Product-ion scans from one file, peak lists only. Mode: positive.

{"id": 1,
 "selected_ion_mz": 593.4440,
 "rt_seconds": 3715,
 "ms2": [[562.9888, 221], [571.4141, 935], [584.9909, 177], [593.4440, 999]]}
